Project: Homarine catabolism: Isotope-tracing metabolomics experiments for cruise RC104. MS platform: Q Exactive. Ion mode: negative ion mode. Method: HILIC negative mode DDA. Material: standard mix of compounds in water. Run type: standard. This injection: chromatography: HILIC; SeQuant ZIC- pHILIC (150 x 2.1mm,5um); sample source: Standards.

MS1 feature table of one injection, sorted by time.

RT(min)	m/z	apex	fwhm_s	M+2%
8.79	84.0190	1.1e4	22	-
8.83	133.0144	4.0e4	14	-
8.83	121.0282	2.4e4	6	-
8.83	138.0185	2.3e4	19	-
8.83	288.0049	1.5e4	18	-
8.86	190.0213	6.1e4	15	-
8.86	172.0231	5.5e4	16	-
8.86	157.0510	5.2e4	30	-
8.86	159.0666	3.7e4	20	-
8.86	230.0142	3.2e4	15	-
8.86	171.0191	1.2e4	62	-
8.88	206.0461	1.6e4	7	-
8.88	270.0072	1.4e4	11	-
8.88	248.0122	1.2e4	8	-
8.88	139.9165	1.2e4	39	-
8.90	211.0620	1.1e4	45	-
8.92	212.0164	4.5e4	22	-
8.92	280.9054	2.1e4	40	-
8.92	182.0301	1.9e4	15	-
8.92	228.9316	1.3e4	20	-
8.95	227.2010	1.4e4	28	-
8.97	172.0620	2.9e4	22	-
8.97	166.0613	1.7e4	7	-
8.97	165.0772	1.7e4	34	-
8.97	322.9182	1.6e4	58	-
8.97	240.9459	1.5e4	23	-
8.97	160.0619	1.4e4	21	-
8.97	177.9687	1.3e4	25	-
8.99	134.9807	4.9e4	25	-
8.99	190.9742	4.9e4	30	-
8.99	212.1325	3.4e4	11	-
8.99	222.9108	1.8e4	55	-
8.99	135.0552	1.7e4	27	-
8.99	212.0255	1.7e4	41	-
8.99	94.0034	1.3e4	17	-
9.01	239.9491	1.3e4	30	-
9.01	258.9439	1.1e4	30	-
9.04	159.0667	5.3e4	14	-
9.04	90.0085	3.7e4	10	-
9.04	93.0081	3.2e4	14	-
9.04	189.0774	2.9e4	19	-
9.04	185.0825	1.9e4	30	-
9.04	150.0299	1.7e4	32	-
9.04	200.0934	1.7e4	10	-
9.04	216.0884	1.6e4	20	-
9.04	120.0191	1.6e4	21	-
9.04	212.1242	1.5e4	19	-
9.04	225.0887	1.4e4	37	-
9.04	184.0621	1.4e4	26	-
9.04	158.0714	1.3e4	12	-
9.04	212.9373	1.1e4	7	-
9.04	95.0602	1.1e4	31	-
9.06	246.9295	3.7e4	67	-
9.06	66.0085	2.4e4	22	-
9.06	127.0501	1.9e4	45	-
9.06	161.0459	1.6e4	41	-
9.06	264.9278	1.6e4	34	-
9.06	210.0777	1.6e4	38	-
9.06	230.9668	1.5e4	19	-
9.06	304.9203	1.5e4	35	-
9.06	181.9581	1.5e4	84	-
9.06	302.0067	1.5e4	22	-
9.06	98.0346	1.2e4	19	-
9.06	61.0201	1.2e4	19	-
9.09	211.0666	1.5e4	9	-
9.11	224.7624	4.8e4	15	-
9.11	178.8145	4.4e4	27	-
9.11	300.0086	2.6e4	11	-
9.11	140.9182	2.3e4	19	-
9.11	160.8483	2.1e4	18	-
9.11	107.0367	1.7e4	64	-
9.11	158.8503	1.7e4	12	-
9.11	69.0081	1.4e4	14	-
9.11	180.8120	1.3e4	30	-
9.13	220.7661	2.4e4	17	-
9.13	205.8336	1.8e4	18	-
9.13	212.1230	1.5e4	54	-
9.15	222.7642	5.6e4	15	-
9.15	191.0933	1.2e4	15	-
9.17	198.9554	3.5e4	40	-
9.17	151.0251	2.4e4	17	-
9.17	211.9131	1.6e4	20	-
9.17	212.0259	1.2e4	14	-
9.19	131.0351	5.3e4	10	-
9.19	182.0300	1.3e4	14	-
9.19	200.9531	1.3e4	15	-
9.22	176.8165	2.7e4	26	-
9.22	152.9703	2.5e4	19	-
9.22	109.0758	1.6e4	26	-
9.22	178.0147	1.6e4	15	-
9.22	164.0455	1.5e4	11	-
9.22	115.0501	1.3e4	33	-
9.24	101.0595	4.7e4	186	-
9.24	223.0001	1.9e4	16	-
9.24	236.0058	1.8e4	11	-
9.27	178.0021	3.5e4	16	-
9.27	254.0040	1.4e4	14	-
9.27	196.0128	1.3e4	13	-
9.29	121.0283	2.8e4	27	-
9.29	234.9617	1.2e4	17	-
9.31	100.0027	1.5e4	12	-
9.34	159.0667	6.9e4	7	-
9.34	157.0510	6.8e4	16	-
9.34	95.0238	6.7e4	7	-
9.34	186.0777	5.9e4	6	-
9.34	61.0361	4.0e4	12	-
9.34	137.0346	3.5e4	10	-
9.34	79.9560	2.9e4	15	-
9.34	216.9631	2.4e4	15	-
9.34	89.0132	2.0e4	37	-
9.34	225.0888	1.3e4	9	-
9.36	376.0917	4.5e4	14	-
9.36	194.9811	4.2e4	12	-
9.36	212.1318	3.7e4	12	-
9.36	121.0283	3.6e4	8	-
9.36	135.0665	1.8e4	20	-
9.36	112.9980	1.3e4	16	-
9.36	136.9903	1.1e4	14	-
9.38	176.9830	3.0e4	13	-
9.38	159.8859	1.8e4	38	-
9.38	129.0546	1.3e4	61	-
9.40	211.0666	1.6e4	19	-
9.43	152.0455	2.0e4	58	-
9.43	94.9629	1.2e4	51	-
9.43	294.1115	1.1e4	13	-
9.45	315.0962	4.2e4	16	-
9.45	94.9917	4.1e4	23	-
9.45	212.0177	4.0e4	16	-
9.45	88.0027	1.6e4	73	-
9.45	212.1227	1.3e4	38	-
9.45	194.9052	1.2e4	21	-
9.47	117.0031	2.2e4	36	-
9.47	61.0255	1.6e4	31	-
9.49	211.2802	6.2e4	21	-
9.49	146.0525	2.8e4	14	-
9.49	61.0043	1.3e4	37	-
9.49	336.3274	1.2e4	12	-
9.51	128.0341	4.6e4	16	-
9.51	268.1038	2.0e4	23	-
9.53	315.0838	4.2e4	16	-
9.53	355.0762	2.3e4	18	-
9.53	275.1036	1.8e4	16	-
9.53	169.0974	1.1e4	25	-
9.58	121.0282	3.6e4	12	-
9.58	304.0662	2.8e4	17	-
9.58	61.0018	1.7e4	27	-
9.60	322.0641	3.6e4	19	-
9.60	199.9564	1.3e4	9	-
9.60	428.0280	1.2e4	8	-
9.62	212.3614	1.2e4	14	-
9.62	117.0909	1.1e4	37	-
9.64	96.9761	6.6e4	23	-
9.64	211.9121	1.8e4	36	-
9.64	344.0461	1.8e4	21	-
9.64	92.9277	1.2e4	72	-
9.64	200.0571	1.1e4	10	-
9.64	204.0883	1.1e4	11	-
9.67	211.2803	4.7e4	10	-
9.67	105.9347	2.9e4	10	-
9.67	142.9621	2.8e4	47	-
9.67	240.9459	1.4e4	34	-
9.67	264.9277	1.2e4	18	-
9.69	257.9472	1.8e4	13	-
9.69	176.8165	1.5e4	19	-
9.69	94.0034	1.1e4	22	-
9.71	238.9483	4.4e4	36	-
9.71	99.9245	2.5e4	66	-
9.71	182.9548	1.7e4	10	-
9.71	140.0455	1.4e4	28	-
9.74	230.9669	2.2e4	12	-
9.74	268.0709	1.8e4	131	-
9.74	338.8959	1.1e4	12	-
9.76	131.0352	6.5e4	15	-
9.76	121.0282	4.6e4	12	-
9.76	90.9322	2.9e4	166	-
9.76	225.0888	1.6e4	38	-
9.76	207.9524	1.4e4	27	-
9.76	188.0571	1.1e4	11	-
9.76	265.9096	1.1e4	19	-
9.78	165.0773	2.3e4	12	-
9.78	109.0759	1.3e4	39	-
9.80	214.9331	3.4e4	31	-
9.80	116.0341	1.5e4	56	-
9.80	137.0458	1.3e4	27	-
9.80	304.9203	1.1e4	18	-
9.80	135.0347	1.1e4	26	-
9.83	211.9129	1.8e4	26	-
9.83	119.9776	1.1e4	11	-
9.84	181.0587	1.8e4	16	-
9.84	138.8590	1.1e4	20	-
9.87	190.9179	1.4e4	28	-
9.87	114.9851	1.3e4	20	-
9.87	206.9367	1.2e4	13	-
9.87	197.8514	1.1e4	13	-
9.89	96.9761	6.1e4	13	-
9.89	95.9748	5.4e4	303	-
9.89	130.0862	1.8e4	27	-
9.89	119.9457	1.5e4	7	-
9.89	62.9841	1.2e4	26	-
9.91	61.0360	3.2e4	15	-
